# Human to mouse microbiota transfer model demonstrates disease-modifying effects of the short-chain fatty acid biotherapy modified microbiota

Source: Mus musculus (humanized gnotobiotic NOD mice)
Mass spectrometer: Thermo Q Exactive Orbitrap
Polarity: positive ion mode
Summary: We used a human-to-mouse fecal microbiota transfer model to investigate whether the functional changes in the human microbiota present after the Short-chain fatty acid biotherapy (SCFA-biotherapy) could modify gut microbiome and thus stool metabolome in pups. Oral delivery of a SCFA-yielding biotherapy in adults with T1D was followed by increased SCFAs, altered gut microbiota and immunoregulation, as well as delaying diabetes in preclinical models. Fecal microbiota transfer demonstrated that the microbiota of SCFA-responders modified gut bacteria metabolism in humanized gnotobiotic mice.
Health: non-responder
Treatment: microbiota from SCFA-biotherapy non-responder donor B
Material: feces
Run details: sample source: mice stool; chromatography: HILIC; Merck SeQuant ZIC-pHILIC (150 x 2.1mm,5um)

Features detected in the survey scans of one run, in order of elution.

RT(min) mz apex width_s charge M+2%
7.66 258.123 1.5e6 8 - -
7.66 426.176 1.5e6 16 - -
7.66 364.224 1.4e6 11 - -
7.66 585.292 1.2e6 7 - -
7.66 421.162 1.1e6 14 - -
7.68 267.135 4.4e6 14 - -
7.68 327.154 4.2e6 10 - -
7.68 341.171 2.8e6 26 - -
7.68 549.294 2.5e6 7 - -
7.68 304.188 2.2e6 13 - -
7.68 190.051 1.9e6 4 - -
7.68 274.176 1.8e6 7 - -
7.68 337.140 1.8e6 26 - -
7.68 196.061 1.5e6 5 - -
7.68 261.145 1.4e6 26 - -
7.68 287.161 1.3e6 40 - -
7.69 193.123 4.2e6 6 - -
7.69 325.139 3.8e6 38 - -
7.69 339.154 2.5e6 36 - -
7.69 365.193 1.5e6 5 - -
7.69 235.170 1.4e6 5 - -
7.69 132.102 1.3e6 10 - -
7.71 269.066 5.8e6 7 - -
7.71 252.123 5.0e6 16 - -
7.71 258.134 4.3e6 13 - -
7.71 658.198 3.8e6 19 1 -
7.71 263.104 3.4e6 6 - -
7.71 197.093 2.9e6 11 - -
7.71 265.119 2.7e6 13 - -
7.71 222.077 2.6e6 12 - -
7.71 395.098 2.3e6 11 - -
7.71 264.109 2.1e6 14 - -
7.71 186.113 2.0e6 31 - -
7.71 415.127 1.6e6 12 - -
7.71 216.033 1.6e6 4 - -
7.71 178.087 1.6e6 17 - -
7.71 435.177 1.5e6 56 - -
7.71 347.125 1.1e6 21 - -
7.72 367.150 5.7e6 13 - -
7.72 283.108 3.3e6 10 - -
